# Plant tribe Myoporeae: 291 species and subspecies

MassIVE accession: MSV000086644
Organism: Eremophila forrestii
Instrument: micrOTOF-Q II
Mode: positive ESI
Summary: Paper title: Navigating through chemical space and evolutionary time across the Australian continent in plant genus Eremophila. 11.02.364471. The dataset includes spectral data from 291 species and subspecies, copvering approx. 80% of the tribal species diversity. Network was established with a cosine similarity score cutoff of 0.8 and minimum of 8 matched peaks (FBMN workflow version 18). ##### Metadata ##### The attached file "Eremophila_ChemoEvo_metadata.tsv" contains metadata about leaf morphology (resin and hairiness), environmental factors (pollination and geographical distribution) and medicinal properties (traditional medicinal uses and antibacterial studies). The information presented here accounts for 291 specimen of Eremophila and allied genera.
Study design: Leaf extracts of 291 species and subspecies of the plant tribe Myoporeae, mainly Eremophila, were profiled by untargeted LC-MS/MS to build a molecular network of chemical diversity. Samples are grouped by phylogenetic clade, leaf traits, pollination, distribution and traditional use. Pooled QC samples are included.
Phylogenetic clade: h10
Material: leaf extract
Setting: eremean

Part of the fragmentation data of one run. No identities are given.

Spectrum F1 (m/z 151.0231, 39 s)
66.019 | 33 / 67.017 | 6 / 68.981 | 100 / 69.984 | 9 / 70.980 | 4 / 82.015 | 35 / 83.012 | 7 / 86.992 | 28 / 88.990 | 6 / 96.988 | 18 / 105.000 | 6 / 110.009 | 53 / 110.057 | 4 / 111.009 | 14 / 112.005 | 7 / 128.019 | 28 / 129.042 | 4 / 130.023 | 4

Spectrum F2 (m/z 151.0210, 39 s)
66.020 | 22 / 67.022 | 4 / 68.982 | 100 / 69.982 | 13 / 70.979 | 12 / 82.014 | 21 / 86.993 | 23 / 87.993 | 5 / 88.992 | 4 / 96.988 | 9 / 100.027 | 5 / 105.004 | 5 / 110.009 | 47 / 111.011 | 6 / 112.004 | 5 / 128.020 | 29 / 129.020 | 7 / 130.014 | 3

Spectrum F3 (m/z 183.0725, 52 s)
69.033 | 100 / 73.026 | 10 / 83.050 | 36 / 85.026 | 30 / 87.043 | 5 / 91.054 | 33 / 92.050 | 6 / 95.049 | 10 / 96.053 | 5 / 99.045 | 6 / 107.051 | 6 / 111.043 | 9 / 119.049 | 6 / 123.044 | 8 / 124.061 | 5 / 136.081 | 10 / 137.088 | 6

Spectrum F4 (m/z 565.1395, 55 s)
70.064 | 100 / 325.064 | 20 / 337.068 | 20 / 379.082 | 38 / 397.092 | 36 / 409.090 | 97 / 427.098 | 74 / 428.102 | 29 / 445.113 | 40 / 457.112 | 24 / 469.106 | 42 / 481.115 | 30 / 493.116 | 17 / 499.119 | 39 / 511.126 | 49 / 512.132 | 21 / 529.134 | 85 / 547.150 | 53

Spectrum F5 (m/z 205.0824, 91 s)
91.054 | 11 / 115.055 | 10 / 116.056 | 5 / 118.065 | 74 / 119.068 | 5 / 130.070 | 6 / 132.080 | 31 / 133.084 | 4 / 142.069 | 11 / 143.077 | 21 / 144.081 | 50 / 145.076 | 4 / 146.060 | 100 / 147.060 | 16 / 159.091 | 14 / 170.060 | 15 / 178.047 | 6 / 188.068 | 11

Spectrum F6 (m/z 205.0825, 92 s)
91.053 | 11 / 115.052 | 14 / 117.066 | 8 / 118.064 | 79 / 119.068 | 6 / 128.064 | 6 / 130.064 | 15 / 132.081 | 38 / 133.084 | 5 / 142.067 | 14 / 143.072 | 21 / 144.084 | 35 / 146.060 | 100 / 147.067 | 15 / 159.095 | 16 / 160.091 | 6 / 170.061 | 15 / 188.071 | 11

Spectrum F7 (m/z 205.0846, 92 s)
91.052 | 7 / 115.054 | 13 / 117.065 | 6 / 118.065 | 81 / 119.067 | 5 / 128.060 | 4 / 130.064 | 14 / 132.079 | 25 / 142.062 | 18 / 143.073 | 20 / 144.081 | 44 / 145.083 | 4 / 146.060 | 100 / 147.063 | 4 / 159.089 | 15 / 170.060 | 13 / 171.062 | 4 / 188.071 | 10

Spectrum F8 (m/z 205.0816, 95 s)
91.051 | 10 / 115.054 | 9 / 117.067 | 9 / 118.065 | 97 / 119.070 | 9 / 130.066 | 14 / 131.095 | 4 / 132.080 | 20 / 142.066 | 15 / 143.071 | 24 / 144.082 | 35 / 145.093 | 3 / 146.060 | 100 / 147.063 | 10 / 159.092 | 7 / 170.063 | 7 / 170.101 | 4 / 188.068 | 12

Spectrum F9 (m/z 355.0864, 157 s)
89.039 | 5 / 111.039 | 3 / 117.031 | 5 / 135.046 | 7 / 145.030 | 10 / 147.047 | 5 / 162.030 | 4 / 163.040 | 100 / 164.042 | 15 / 165.050 | 3

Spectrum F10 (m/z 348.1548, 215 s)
85.064 | 19 / 93.068 | 5 / 99.076 | 5 / 107.052 | 6 / 111.040 | 6 / 121.106 | 6 / 123.110 | 5 / 131.087 | 6 / 133.099 | 5 / 149.097 | 14 / 159.081 | 11 / 171.076 | 5 / 177.091 | 55 / 178.129 | 5 / 195.102 | 100 / 196.106 | 10 / 203.119 | 5 / 277.112 | 6

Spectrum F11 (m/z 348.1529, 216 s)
85.066 | 20 / 93.074 | 7 / 95.045 | 6 / 95.091 | 8 / 97.033 | 8 / 111.039 | 8 / 131.086 | 12 / 149.097 | 26 / 159.084 | 20 / 165.062 | 6 / 167.112 | 12 / 177.091 | 60 / 193.079 | 6 / 195.103 | 100 / 196.109 | 10 / 217.079 | 6 / 259.099 | 9 / 277.110 | 5

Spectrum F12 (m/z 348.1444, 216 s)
81.068 | 5 / 85.063 | 15 / 97.064 | 9 / 107.102 | 9 / 111.044 | 8 / 121.099 | 7 / 131.082 | 7 / 149.096 | 31 / 150.098 | 6 / 159.081 | 24 / 167.107 | 10 / 177.092 | 51 / 177.180 | 6 / 195.103 | 100 / 196.101 | 14 / 213.094 | 7 / 277.108 | 11 / 296.107 | 6

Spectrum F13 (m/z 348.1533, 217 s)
85.067 | 20 / 97.030 | 4 / 111.046 | 8 / 121.064 | 6 / 131.091 | 6 / 133.105 | 5 / 149.097 | 19 / 159.081 | 18 / 167.109 | 8 / 168.103 | 4 / 177.092 | 44 / 178.098 | 10 / 195.102 | 100 / 196.102 | 13 / 231.096 | 6 / 241.081 | 5 / 259.086 | 4 / 322.655 | 4

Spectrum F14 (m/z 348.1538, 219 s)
81.067 | 5 / 85.064 | 31 / 129.012 | 5 / 131.083 | 12 / 149.096 | 17 / 150.095 | 5 / 159.078 | 23 / 160.077 | 5 / 167.106 | 8 / 168.114 | 5 / 177.090 | 55 / 178.100 | 10 / 179.067 | 5 / 185.096 | 6 / 195.101 | 100 / 196.104 | 12 / 235.094 | 5 / 295.115 | 6

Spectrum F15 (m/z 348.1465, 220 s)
85.064 | 18 / 91.047 | 5 / 111.041 | 4 / 121.100 | 6 / 131.091 | 8 / 133.097 | 4 / 149.094 | 18 / 149.128 | 6 / 159.079 | 15 / 167.106 | 7 / 177.092 | 33 / 189.089 | 5 / 195.101 | 100 / 196.103 | 8 / 213.104 | 4 / 235.102 | 5 / 237.116 | 4 / 277.106 | 7

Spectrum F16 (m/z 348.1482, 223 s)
85.065 | 18 / 93.068 | 4 / 111.043 | 7 / 121.099 | 4 / 131.088 | 6 / 133.098 | 5 / 149.093 | 20 / 159.080 | 15 / 167.107 | 12 / 177.090 | 38 / 178.096 | 7 / 183.069 | 5 / 195.101 | 100 / 196.103 | 11 / 203.094 | 4 / 207.108 | 4 / 213.085 | 4 / 277.106 | 8

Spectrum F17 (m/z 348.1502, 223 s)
81.066 | 5 / 85.063 | 21 / 97.029 | 6 / 111.043 | 10 / 121.099 | 9 / 133.097 | 3 / 149.095 | 19 / 159.082 | 17 / 167.109 | 9 / 177.090 | 47 / 177.149 | 3 / 178.091 | 8 / 195.100 | 100 / 196.105 | 9 / 231.098 | 6 / 235.089 | 5 / 237.115 | 4 / 295.118 | 4

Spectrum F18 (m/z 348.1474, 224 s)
85.064 | 13 / 97.029 | 4 / 107.083 | 6 / 111.045 | 7 / 133.096 | 4 / 149.095 | 21 / 150.103 | 7 / 151.067 | 4 / 159.079 | 16 / 167.072 | 4 / 167.103 | 12 / 177.090 | 43 / 178.094 | 5 / 183.095 | 4 / 195.102 | 100 / 196.107 | 12 / 277.101 | 4 / 295.119 | 4

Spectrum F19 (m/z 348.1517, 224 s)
85.064 | 15 / 97.062 | 6 / 111.040 | 8 / 121.098 | 4 / 131.090 | 7 / 133.103 | 5 / 149.096 | 21 / 159.080 | 21 / 167.109 | 10 / 177.093 | 43 / 178.095 | 10 / 195.102 | 100 / 196.106 | 12 / 197.109 | 4 / 231.100 | 4 / 235.105 | 4 / 259.091 | 6 / 277.102 | 6

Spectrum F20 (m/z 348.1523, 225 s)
85.065 | 22 / 105.070 | 5 / 111.046 | 5 / 121.100 | 5 / 133.104 | 6 / 134.107 | 4 / 149.097 | 14 / 150.101 | 5 / 159.080 | 24 / 167.105 | 7 / 177.091 | 47 / 178.097 | 4 / 195.101 | 100 / 196.103 | 19 / 231.101 | 7 / 235.095 | 4 / 249.110 | 4 / 259.091 | 5

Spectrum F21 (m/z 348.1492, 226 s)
85.063 | 15 / 97.029 | 5 / 121.064 | 4 / 131.087 | 4 / 133.101 | 4 / 149.094 | 15 / 159.080 | 15 / 167.109 | 4 / 177.091 | 45 / 178.099 | 7 / 183.066 | 3 / 195.101 | 100 / 196.104 | 10 / 237.110 | 3 / 249.109 | 4 / 259.087 | 4 / 277.110 | 4 / 295.130 | 4

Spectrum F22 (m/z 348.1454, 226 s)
81.071 | 4 / 85.064 | 16 / 97.031 | 5 / 111.043 | 4 / 119.086 | 4 / 121.100 | 4 / 131.083 | 8 / 133.102 | 6 / 135.080 | 3 / 149.095 | 18 / 159.082 | 18 / 167.103 | 7 / 177.091 | 49 / 178.097 | 7 / 195.102 | 100 / 196.105 | 19 / 231.095 | 4 / 241.087 | 5

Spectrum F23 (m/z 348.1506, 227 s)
85.065 | 24 / 97.029 | 5 / 131.084 | 9 / 133.102 | 5 / 149.095 | 26 / 159.081 | 15 / 160.083 | 4 / 165.089 | 4 / 177.090 | 45 / 178.096 | 8 / 185.090 | 4 / 195.103 | 100 / 196.107 | 12 / 203.104 | 4 / 235.090 | 4 / 237.115 | 6 / 241.081 | 4 / 277.109 | 7

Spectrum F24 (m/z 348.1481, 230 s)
85.063 | 19 / 99.044 | 4 / 121.065 | 4 / 131.085 | 8 / 133.100 | 6 / 149.096 | 25 / 150.099 | 5 / 159.079 | 17 / 177.091 | 44 / 178.092 | 5 / 195.101 | 100 / 195.163 | 5 / 196.108 | 11 / 213.096 | 4 / 231.108 | 6 / 235.097 | 5 / 237.112 | 4 / 277.109 | 6

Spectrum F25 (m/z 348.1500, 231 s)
85.065 | 22 / 97.030 | 4 / 111.046 | 4 / 131.083 | 6 / 149.094 | 19 / 150.100 | 3 / 159.080 | 19 / 160.085 | 5 / 177.092 | 36 / 178.093 | 9 / 183.063 | 4 / 185.089 | 4 / 195.101 | 100 / 196.105 | 16 / 231.112 | 6 / 235.094 | 3 / 259.095 | 6 / 277.100 | 4

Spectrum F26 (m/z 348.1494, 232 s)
81.068 | 4 / 85.064 | 15 / 109.065 | 4 / 121.100 | 5 / 131.083 | 7 / 133.106 | 5 / 149.097 | 21 / 159.080 | 16 / 160.086 | 4 / 177.090 | 52 / 178.093 | 6 / 185.089 | 5 / 195.102 | 100 / 196.108 | 12 / 213.090 | 4 / 259.101 | 4 / 277.106 | 6 / 295.121 | 4

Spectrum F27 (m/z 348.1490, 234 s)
79.054 | 3 / 81.069 | 3 / 85.064 | 16 / 97.028 | 6 / 131.082 | 9 / 133.101 | 3 / 149.096 | 15 / 159.080 | 19 / 173.093 | 3 / 177.092 | 39 / 178.091 | 5 / 179.105 | 3 / 195.101 | 100 / 196.104 | 12 / 213.094 | 3 / 231.112 | 4 / 235.095 | 4 / 277.108 | 5

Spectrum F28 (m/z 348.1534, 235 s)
85.065 | 14 / 97.031 | 5 / 107.087 | 4 / 111.044 | 4 / 131.085 | 10 / 133.102 | 7 / 147.082 | 4 / 149.096 | 27 / 159.080 | 19 / 160.082 | 4 / 165.056 | 4 / 177.090 | 36 / 178.096 | 4 / 195.101 | 100 / 196.104 | 10 / 231.100 | 5 / 237.111 | 6 / 277.112 | 6

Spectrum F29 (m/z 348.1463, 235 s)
81.071 | 4 / 85.065 | 17 / 97.064 | 5 / 121.103 | 5 / 131.087 | 5 / 149.098 | 26 / 159.080 | 13 / 165.089 | 4 / 177.090 | 46 / 178.097 | 5 / 183.062 | 4 / 195.100 | 100 / 196.107 | 15 / 203.105 | 5 / 235.101 | 5 / 237.115 | 4 / 259.093 | 4 / 277.103 | 7

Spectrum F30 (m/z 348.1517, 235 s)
81.070 | 5 / 85.064 | 17 / 95.050 | 4 / 131.086 | 5 / 133.100 | 5 / 149.098 | 26 / 150.098 | 6 / 159.078 | 14 / 177.091 | 42 / 178.096 | 4 / 185.090 | 5 / 195.101 | 100 / 196.104 | 11 / 213.094 | 4 / 231.101 | 5 / 259.091 | 5 / 277.096 | 4 / 295.111 | 4

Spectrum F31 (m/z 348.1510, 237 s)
81.067 | 4 / 85.065 | 16 / 95.049 | 3 / 97.028 | 6 / 131.086 | 8 / 133.103 | 4 / 149.096 | 29 / 159.080 | 19 / 167.108 | 3 / 177.093 | 39 / 178.097 | 8 / 195.101 | 100 / 196.107 | 10 / 231.100 | 4 / 237.108 | 4 / 249.111 | 3 / 259.096 | 7 / 295.126 | 3

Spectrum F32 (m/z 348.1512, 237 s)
81.070 | 5 / 85.066 | 21 / 97.026 | 6 / 121.099 | 4 / 131.087 | 7 / 149.097 | 29 / 150.097 | 4 / 159.082 | 18 / 177.092 | 46 / 178.092 | 5 / 185.097 | 4 / 195.103 | 100 / 196.106 | 13 / 213.091 | 4 / 219.100 | 4 / 231.101 | 6 / 237.115 | 4 / 277.105 | 13

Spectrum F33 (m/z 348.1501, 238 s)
85.064 | 18 / 97.027 | 5 / 111.044 | 5 / 131.085 | 10 / 133.100 | 5 / 149.097 | 22 / 150.098 | 5 / 159.080 | 22 / 177.091 | 52 / 178.099 | 6 / 189.092 | 6 / 195.101 | 100 / 196.106 | 15 / 207.104 | 5 / 231.109 | 4 / 235.096 | 5 / 237.112 | 5 / 277.106 | 7

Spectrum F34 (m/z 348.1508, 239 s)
81.068 | 4 / 85.064 | 15 / 95.051 | 4 / 97.027 | 5 / 131.083 | 7 / 133.099 | 5 / 149.096 | 28 / 159.080 | 16 / 177.090 | 39 / 178.092 | 5 / 195.102 | 100 / 196.102 | 9 / 207.102 | 6 / 231.105 | 4 / 235.099 | 5 / 237.115 | 6 / 249.111 | 4 / 277.106 | 6

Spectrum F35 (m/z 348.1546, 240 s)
83.048 | 4 / 85.064 | 20 / 97.027 | 4 / 131.086 | 6 / 133.100 | 6 / 149.099 | 15 / 151.072 | 3 / 159.080 | 14 / 160.085 | 4 / 167.103 | 3 / 177.092 | 39 / 195.102 | 100 / 196.106 | 11 / 231.098 | 3 / 235.088 | 4 / 237.109 | 6 / 249.108 | 3 / 277.105 | 6

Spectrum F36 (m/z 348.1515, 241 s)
85.066 | 13 / 131.086 | 4 / 141.054 | 4 / 149.098 | 12 / 159.080 | 15 / 165.084 | 4 / 177.092 | 51 / 178.093 | 4 / 189.093 | 3 / 195.102 | 100 / 196.104 | 13 / 207.102 | 3 / 231.106 | 4 / 235.100 | 4 / 237.114 | 5 / 259.099 | 3 / 277.115 | 7 / 295.110 | 4

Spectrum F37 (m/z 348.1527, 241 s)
85.063 | 23 / 97.029 | 5 / 131.084 | 7 / 133.101 | 6 / 149.096 | 18 / 159.080 | 17 / 177.091 | 44 / 178.096 | 5 / 185.096 | 7 / 195.102 | 100 / 196.104 | 15 / 213.098 | 4 / 219.102 | 4 / 231.101 | 6 / 235.095 | 8 / 237.105 | 4 / 259.094 | 5 / 277.110 | 7

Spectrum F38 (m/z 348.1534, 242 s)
85.065 | 18 / 97.025 | 5 / 131.086 | 6 / 141.052 | 4 / 149.097 | 13 / 159.081 | 13 / 177.090 | 44 / 178.092 | 7 / 195.102 | 100 / 196.105 | 13 / 197.109 | 4 / 207.101 | 4 / 213.089 | 5 / 231.105 | 6 / 235.097 | 4 / 237.109 | 7 / 259.096 | 7 / 277.113 | 7

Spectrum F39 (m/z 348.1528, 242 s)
85.065 | 22 / 97.029 | 6 / 131.085 | 7 / 133.103 | 4 / 149.095 | 12 / 159.081 | 25 / 165.091 | 4 / 177.092 | 46 / 195.102 | 100 / 196.105 | 12 / 207.104 | 5 / 231.102 | 5 / 235.095 | 5 / 237.112 | 9 / 249.110 | 5 / 253.106 | 6 / 259.095 | 4 / 277.108 | 11

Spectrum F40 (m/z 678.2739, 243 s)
195.101 | 18 / 267.160 | 3 / 295.130 | 7 / 313.130 | 100 / 314.134 | 17 / 330.156 | 9 / 348.162 | 33 / 349.167 | 5

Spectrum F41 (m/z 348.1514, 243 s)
85.064 | 18 / 95.047 | 4 / 131.085 | 9 / 133.101 | 6 / 147.078 | 4 / 149.096 | 20 / 150.099 | 4 / 159.080 | 17 / 161.096 | 5 / 177.092 | 44 / 178.098 | 7 / 195.101 | 100 / 196.106 | 12 / 231.102 | 5 / 237.112 | 6 / 253.107 | 7 / 259.097 | 4 / 277.101 | 12

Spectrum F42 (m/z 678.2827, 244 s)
195.101 | 15 / 255.121 | 4 / 295.115 | 11 / 313.128 | 100 / 314.129 | 15 / 315.155 | 3 / 330.153 | 13 / 348.162 | 36 / 349.171 | 11

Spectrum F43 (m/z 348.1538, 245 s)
85.064 | 18 / 95.049 | 3 / 97.031 | 3 / 131.086 | 9 / 133.099 | 5 / 149.095 | 12 / 159.079 | 17 / 165.091 | 4 / 177.089 | 36 / 178.096 | 6 / 183.058 | 3 / 195.101 | 100 / 196.107 | 13 / 207.106 | 4 / 231.100 | 4 / 235.095 | 5 / 237.111 | 4 / 277.106 | 7

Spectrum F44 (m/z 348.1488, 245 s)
85.064 | 15 / 97.065 | 4 / 131.088 | 6 / 133.102 | 6 / 149.095 | 16 / 159.080 | 16 / 165.053 | 4 / 177.092 | 53 / 178.094 | 8 / 183.064 | 7 / 195.102 | 100 / 196.106 | 16 / 231.103 | 6 / 235.101 | 7 / 237.111 | 6 / 253.109 | 6 / 259.103 | 7 / 277.107 | 8

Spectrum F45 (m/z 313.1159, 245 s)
85.064 | 31 / 91.053 | 17 / 95.048 | 30 / 97.028 | 49 / 105.068 | 21 / 107.084 | 17 / 119.085 | 22 / 131.085 | 75 / 133.101 | 45 / 137.063 | 16 / 145.101 | 16 / 149.097 | 53 / 159.079 | 78 / 159.111 | 23 / 161.095 | 16 / 177.090 | 100 / 195.103 | 36 / 213.092 | 14

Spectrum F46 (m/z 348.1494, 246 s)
85.064 | 27 / 97.030 | 8 / 97.063 | 4 / 131.087 | 7 / 133.104 | 4 / 147.079 | 5 / 149.096 | 13 / 159.080 | 18 / 165.094 | 5 / 177.092 | 44 / 178.091 | 8 / 195.102 | 100 / 196.107 | 9 / 231.096 | 6 / 235.094 | 6 / 237.114 | 6 / 249.116 | 4 / 277.111 | 8

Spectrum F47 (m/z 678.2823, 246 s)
195.100 | 25 / 196.114 | 3 / 241.153 | 3 / 277.097 | 3 / 295.113 | 12 / 313.128 | 100 / 314.134 | 11 / 330.165 | 7 / 348.164 | 45 / 349.166 | 7 / 515.183 | 3

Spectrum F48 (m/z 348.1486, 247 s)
85.065 | 21 / 97.029 | 7 / 131.086 | 9 / 133.101 | 5 / 149.097 | 14 / 159.081 | 17 / 177.092 | 47 / 178.094 | 4 / 185.092 | 4 / 195.101 | 100 / 196.103 | 12 / 213.089 | 4 / 231.104 | 7 / 235.095 | 6 / 237.105 | 5 / 253.106 | 6 / 259.094 | 7 / 277.106 | 7

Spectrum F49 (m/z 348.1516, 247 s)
85.065 | 17 / 131.085 | 9 / 133.101 | 5 / 149.095 | 14 / 159.081 | 19 / 165.089 | 8 / 177.092 | 41 / 178.094 | 9 / 195.101 | 100 / 196.104 | 16 / 207.106 | 4 / 231.099 | 5 / 235.095 | 4 / 237.112 | 4 / 241.091 | 4 / 253.110 | 5 / 259.097 | 6 / 277.104 | 11

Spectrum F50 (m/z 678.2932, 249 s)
195.100 | 15 / 295.113 | 6 / 296.124 | 5 / 313.129 | 100 / 314.130 | 15 / 315.149 | 4 / 330.154 | 5 / 331.163 | 3 / 348.168 | 36 / 349.177 | 8

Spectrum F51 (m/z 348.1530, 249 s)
85.064 | 20 / 95.049 | 3 / 97.027 | 5 / 131.087 | 7 / 133.102 | 3 / 149.096 | 12 / 159.081 | 16 / 177.092 | 40 / 178.100 | 7 / 195.102 | 100 / 196.104 | 9 / 203.098 | 4 / 213.094 | 4 / 235.094 | 6 / 237.111 | 6 / 253.105 | 5 / 259.099 | 4 / 277.106 | 12

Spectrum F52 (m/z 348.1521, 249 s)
85.064 | 21 / 131.087 | 7 / 141.055 | 8 / 149.096 | 12 / 159.080 | 20 / 177.091 | 47 / 178.094 | 5 / 195.102 | 100 / 196.107 | 10 / 207.101 | 5 / 213.095 | 5 / 219.102 | 5 / 231.101 | 5 / 235.096 | 6 / 237.115 | 7 / 259.099 | 7 / 277.110 | 12 / 295.119 | 5

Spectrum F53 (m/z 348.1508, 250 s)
85.065 | 19 / 95.049 | 5 / 131.086 | 8 / 133.102 | 5 / 149.095 | 12 / 159.080 | 16 / 165.091 | 7 / 177.091 | 37 / 178.098 | 5 / 195.101 | 100 / 196.104 | 15 / 207.101 | 6 / 231.100 | 10 / 235.095 | 8 / 237.111 | 11 / 253.106 | 5 / 259.093 | 7 / 277.111 | 10

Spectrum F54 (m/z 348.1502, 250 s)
85.064 | 16 / 131.086 | 6 / 149.098 | 13 / 159.082 | 17 / 160.081 | 5 / 161.093 | 4 / 165.090 | 9 / 177.091 | 43 / 178.093 | 7 / 195.102 | 100 / 196.105 | 12 / 219.107 | 5 / 231.100 | 5 / 235.097 | 9 / 237.109 | 5 / 241.085 | 5 / 259.100 | 5 / 277.105 | 11

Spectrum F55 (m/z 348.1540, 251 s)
81.068 | 4 / 85.064 | 21 / 131.085 | 7 / 133.102 | 5 / 149.096 | 12 / 159.079 | 23 / 177.091 | 43 / 178.099 | 6 / 183.065 | 5 / 195.101 | 100 / 196.101 | 12 / 207.104 | 5 / 231.101 | 6 / 235.099 | 5 / 237.109 | 9 / 253.104 | 7 / 259.096 | 6 / 277.108 | 9

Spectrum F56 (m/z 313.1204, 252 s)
85.066 | 15 / 91.055 | 20 / 95.050 | 42 / 97.029 | 68 / 105.071 | 25 / 109.066 | 27 / 119.085 | 22 / 121.099 | 16 / 131.086 | 100 / 133.105 | 34 / 137.056 | 18 / 147.080 | 18 / 149.095 | 80 / 159.082 | 58 / 161.096 | 29 / 177.091 | 98 / 185.095 | 17 / 195.104 | 35

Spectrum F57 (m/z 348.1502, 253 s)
85.064 | 19 / 95.051 | 4 / 97.028 | 5 / 131.084 | 4 / 149.096 | 14 / 159.082 | 17 / 177.091 | 46 / 195.101 | 100 / 196.105 | 14 / 207.102 | 5 / 231.099 | 8 / 235.099 | 8 / 237.116 | 6 / 241.085 | 4 / 253.108 | 8 / 259.093 | 8 / 277.107 | 8 / 295.119 | 4

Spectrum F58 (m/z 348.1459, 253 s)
85.064 | 20 / 97.028 | 5 / 131.084 | 10 / 149.097 | 12 / 159.083 | 21 / 165.092 | 6 / 177.091 | 43 / 183.061 | 6 / 195.102 | 100 / 196.104 | 12 / 213.092 | 5 / 219.102 | 7 / 231.105 | 7 / 235.094 | 7 / 237.111 | 7 / 253.101 | 5 / 259.095 | 6 / 277.104 | 17

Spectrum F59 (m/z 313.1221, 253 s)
81.068 | 24 / 85.065 | 33 / 91.053 | 17 / 93.071 | 22 / 95.054 | 15 / 97.028 | 72 / 97.066 | 16 / 109.067 | 20 / 131.087 | 69 / 133.100 | 44 / 147.079 | 18 / 149.097 | 60 / 159.082 | 45 / 161.101 | 18 / 165.090 | 17 / 177.091 | 100 / 189.095 | 16 / 195.102 | 38

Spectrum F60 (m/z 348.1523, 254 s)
85.065 | 15 / 97.027 | 4 / 131.084 | 6 / 149.099 | 10 / 159.082 | 17 / 165.092 | 5 / 177.090 | 34 / 178.092 | 5 / 195.103 | 100 / 196.107 | 11 / 203.110 | 4 / 213.094 | 5 / 231.103 | 5 / 237.111 | 10 / 249.109 | 5 / 253.106 | 8 / 259.094 | 7 / 277.108 | 10

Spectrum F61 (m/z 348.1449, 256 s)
85.065 | 19 / 97.031 | 5 / 131.086 | 5 / 149.096 | 14 / 151.078 | 4 / 159.082 | 17 / 177.092 | 42 / 195.103 | 100 / 196.105 | 10 / 213.089 | 4 / 231.100 | 5 / 235.095 | 6 / 237.111 | 5 / 249.108 | 4 / 253.106 | 3 / 259.097 | 8 / 277.108 | 13 / 295.118 | 4

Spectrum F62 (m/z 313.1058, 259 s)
91.057 | 18 / 93.071 | 20 / 95.048 | 17 / 97.030 | 56 / 105.071 | 23 / 109.065 | 31 / 119.084 | 17 / 131.085 | 83 / 133.103 | 30 / 141.053 | 22 / 147.080 | 24 / 149.094 | 71 / 159.082 | 55 / 161.095 | 26 / 177.094 | 100 / 189.090 | 24 / 195.106 | 39 / 235.090 | 21

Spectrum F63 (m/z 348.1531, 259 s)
85.066 | 15 / 95.050 | 9 / 97.027 | 9 / 131.083 | 13 / 133.101 | 8 / 147.082 | 7 / 149.097 | 18 / 159.079 | 18 / 177.093 | 44 / 183.063 | 8 / 195.102 | 100 / 196.106 | 13 / 207.097 | 7 / 231.101 | 9 / 235.094 | 7 / 253.108 | 13 / 259.095 | 9 / 277.104 | 14

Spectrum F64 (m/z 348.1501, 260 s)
85.064 | 27 / 97.026 | 7 / 131.085 | 7 / 133.100 | 9 / 149.098 | 15 / 159.082 | 20 / 177.091 | 36 / 178.095 | 7 / 183.066 | 7 / 195.102 | 100 / 196.104 | 12 / 231.103 | 8 / 235.096 | 8 / 237.115 | 7 / 249.116 | 6 / 253.106 | 11 / 277.104 | 19 / 295.113 | 6

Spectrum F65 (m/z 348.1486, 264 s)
85.065 | 25 / 95.049 | 9 / 109.067 | 7 / 131.086 | 9 / 149.097 | 15 / 159.080 | 15 / 165.090 | 7 / 177.091 | 59 / 195.103 | 100 / 196.105 | 13 / 207.103 | 11 / 231.099 | 8 / 235.096 | 17 / 237.112 | 12 / 249.115 | 7 / 253.109 | 11 / 259.097 | 11 / 277.107 | 18

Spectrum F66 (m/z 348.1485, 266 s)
85.063 | 18 / 131.086 | 8 / 147.080 | 6 / 149.096 | 11 / 153.092 | 6 / 159.081 | 15 / 177.091 | 38 / 193.089 | 6 / 195.101 | 100 / 196.106 | 15 / 207.101 | 6 / 213.096 | 9 / 231.099 | 9 / 235.096 | 11 / 237.111 | 12 / 241.089 | 6 / 259.094 | 13 / 277.107 | 22

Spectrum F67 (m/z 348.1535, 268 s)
85.064 | 24 / 97.028 | 12 / 141.054 | 10 / 149.094 | 21 / 159.082 | 18 / 165.090 | 10 / 177.092 | 50 / 189.090 | 10 / 195.103 | 100 / 196.104 | 18 / 207.101 | 19 / 225.115 | 12 / 235.095 | 10 / 237.111 | 17 / 253.109 | 23 / 259.098 | 12 / 277.109 | 25 / 278.111 | 10

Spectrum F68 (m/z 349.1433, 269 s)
85.065 | 20 / 97.029 | 10 / 109.062 | 10 / 141.054 | 12 / 149.096 | 17 / 159.081 | 28 / 165.091 | 10 / 177.091 | 50 / 195.103 | 100 / 196.106 | 18 / 213.092 | 9 / 231.105 | 9 / 235.098 | 12 / 237.108 | 15 / 253.105 | 14 / 259.099 | 9 / 277.107 | 31 / 295.122 | 11

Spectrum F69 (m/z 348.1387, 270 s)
85.066 | 13 / 95.048 | 8 / 141.058 | 8 / 149.097 | 9 / 159.081 | 16 / 160.080 | 6 / 177.092 | 41 / 195.102 | 100 / 196.105 | 17 / 207.100 | 7 / 213.089 | 8 / 225.110 | 7 / 231.103 | 8 / 235.095 | 14 / 237.111 | 22 / 253.110 | 18 / 259.095 | 11 / 277.105 | 26

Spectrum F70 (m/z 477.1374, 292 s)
97.032 | 6 / 153.053 | 17 / 163.039 | 100 / 164.056 | 10 / 181.052 | 7 / 317.078 | 5 / 325.088 | 17 / 325.158 | 8 / 325.210 | 6 / 326.094 | 5 / 432.310 | 5

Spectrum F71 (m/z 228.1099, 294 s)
91.056 | 21 / 93.071 | 12 / 95.049 | 23 / 96.056 | 10 / 97.028 | 100 / 97.060 | 27 / 99.045 | 12 / 105.070 | 20 / 109.099 | 25 / 119.085 | 57 / 131.090 | 11 / 137.096 | 19 / 147.080 | 82 / 149.099 | 12 / 165.090 | 30 / 175.072 | 28 / 176.077 | 10 / 193.087 | 36

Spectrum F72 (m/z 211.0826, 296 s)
67.054 | 12 / 69.034 | 12 / 79.052 | 6 / 91.055 | 61 / 93.072 | 10 / 95.053 | 12 / 95.086 | 7 / 97.029 | 100 / 97.065 | 23 / 105.068 | 28 / 109.100 | 25 / 117.072 | 17 / 119.085 | 78 / 123.079 | 7 / 147.079 | 59 / 148.084 | 14 / 165.091 | 10 / 175.079 | 16

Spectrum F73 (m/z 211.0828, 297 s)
67.055 | 10 / 69.033 | 12 / 79.053 | 8 / 91.055 | 53 / 93.069 | 8 / 95.049 | 13 / 95.083 | 9 / 97.029 | 100 / 97.062 | 31 / 103.055 | 8 / 105.071 | 27 / 109.102 | 19 / 117.071 | 12 / 119.086 | 67 / 120.089 | 8 / 147.080 | 50 / 148.082 | 9 / 175.078 | 17

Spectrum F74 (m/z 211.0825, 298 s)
67.054 | 15 / 69.034 | 15 / 79.053 | 6 / 91.054 | 53 / 93.071 | 10 / 95.050 | 12 / 96.058 | 9 / 97.029 | 100 / 97.062 | 16 / 105.072 | 10 / 109.101 | 19 / 117.069 | 8 / 119.086 | 67 / 120.089 | 7 / 137.098 | 6 / 147.081 | 59 / 148.083 | 7 / 175.074 | 20
